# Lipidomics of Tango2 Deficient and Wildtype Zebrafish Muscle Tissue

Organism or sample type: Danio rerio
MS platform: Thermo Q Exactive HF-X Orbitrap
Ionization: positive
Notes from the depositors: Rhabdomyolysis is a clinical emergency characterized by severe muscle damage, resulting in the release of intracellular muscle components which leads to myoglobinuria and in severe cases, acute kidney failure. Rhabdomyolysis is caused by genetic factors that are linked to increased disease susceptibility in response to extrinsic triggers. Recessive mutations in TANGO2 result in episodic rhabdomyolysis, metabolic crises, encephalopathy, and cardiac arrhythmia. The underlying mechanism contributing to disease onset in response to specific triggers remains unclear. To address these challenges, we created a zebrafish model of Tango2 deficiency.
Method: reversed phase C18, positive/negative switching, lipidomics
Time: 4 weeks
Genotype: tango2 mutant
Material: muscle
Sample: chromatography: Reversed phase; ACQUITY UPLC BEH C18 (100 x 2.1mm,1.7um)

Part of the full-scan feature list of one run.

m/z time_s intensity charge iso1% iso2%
1514.1131 630 6.6e6 1 86 -
1488.0927 630 6.3e6 - - -
378.2771 630 5.8e6 - - -
387.2895 630 5.7e6 - - -
1500.0914 630 5.2e6 - - -
780.6345 630 4.3e6 - - -
845.5853 630 3.0e6 - - -
1797.4903 630 3.0e6 - - -
730.5384 632 2.8e7 1 45 -
589.5197 632 2.5e7 1 37 -
719.6072 632 2.3e7 1 42 -
922.6536 632 2.2e7 1 58 -
780.5909 632 1.6e7 1 64 -
563.5033 632 1.2e7 1 45 -
704.5226 632 1.1e7 1 37 -
704.5602 632 9.9e6 1 40 -
1567.1900 632 9.6e6 - - -
361.2736 632 8.4e6 - - -
1502.1142 632 6.7e6 1 82 -
685.6247 632 5.9e6 - - -
666.6026 632 5.3e6 - - -
368.4252 632 5.0e6 - - -
552.5354 632 4.9e6 - - -
240.2322 632 4.7e6 - - -
884.6144 632 4.5e6 - - -
781.6372 632 3.8e6 - - -
1721.4694 632 3.6e6 - - -
874.6355 632 3.2e6 - - -
836.5464 633 3.2e7 1 63 -
591.5358 633 1.1e7 - - -
1662.2110 633 6.1e6 1 106 97
774.5472 633 5.8e6 - - -
1350.3746 633 5.0e6 - - -
1575.4322 633 4.5e6 - - -
1354.3716 633 4.0e6 - - -
1498.4123 633 3.4e6 - - -
383.1401 634 3.6e7 - - -
765.5792 634 3.3e7 - - -
723.5094 634 2.6e7 - - -
685.4363 634 2.6e7 - - -
876.6101 634 1.8e7 - - -
701.4104 634 1.7e7 - - -
218.8636 634 1.5e7 - - -
427.8173 634 1.1e7 - - -
251.0469 634 9.2e6 - - -
414.8096 634 8.8e6 - - -
1600.1937 634 8.2e6 1 105 -
763.6329 634 8.1e6 - - -
1626.2086 634 7.8e6 - - -
667.6142 634 7.6e6 - - -
844.5829 634 7.3e6 - - -
701.6197 634 7.2e6 - - -
1638.1975 634 5.0e6 1 106 -
384.3263 634 5.0e6 - - -
964.9111 634 4.4e6 - - -
362.3266 634 4.3e6 - - -
1689.2286 634 4.3e6 - - -
818.5700 635 4.8e7 1 55 -
846.6378 635 2.8e7 1 60 -
731.6074 635 2.7e7 - - -
677.5502 635 2.3e7 1 48 -
1683.2342 635 1.0e7 1 54 -
657.5459 635 7.7e6 - - -
631.5301 635 7.5e6 - - -
799.5673 635 6.8e6 - - -
707.5781 635 5.6e6 - - -
778.5745 635 4.4e6 - - -
782.6068 637 3.6e7 1 51 -
1532.1699 637 3.3e7 1 84 51
1562.1791 637 2.9e7 1 93 43
1558.1834 637 2.5e7 1 86 -
814.5363 637 2.0e7 1 47 -
755.6073 637 1.5e7 - - -
1647.1831 637 1.4e7 - - -
1481.1438 637 1.2e7 - - -
658.5433 637 5.7e6 - - -
1574.1087 637 5.5e6 - - -
641.5142 637 4.5e6 - - -
1536.2004 638 1.0e7 - - -
1641.2263 638 1.0e7 - - -
354.2789 638 5.4e6 - - -
1578.1496 639 3.2e7 1 98 -
1602.1487 639 1.0e7 1 85 -
478.3298 639 4.9e6 - - -
226.1203 639 4.4e6 - - -
880.6447 640 1.9e7 1 57 -
496.3398 642 1.1e7 - - -
1452.1376 642 8.0e6 1 110 -
1517.1388 642 5.8e6 - - -
1478.1556 643 3.6e7 1 98 49
218.8598 643 1.7e7 - - -
522.3552 643 4.2e6 - - -
1504.1728 644 4.7e7 1 93 -
504.3450 644 4.6e6 - - -
264.2688 645 3.8e7 1 22 -
738.5450 645 3.0e7 1 41 -
1530.1909 645 2.0e7 1 100 -
1510.1146 645 1.9e7 1 110 66
1491.1871 645 1.9e7 1 131 88
766.5954 645 1.5e7 - - -
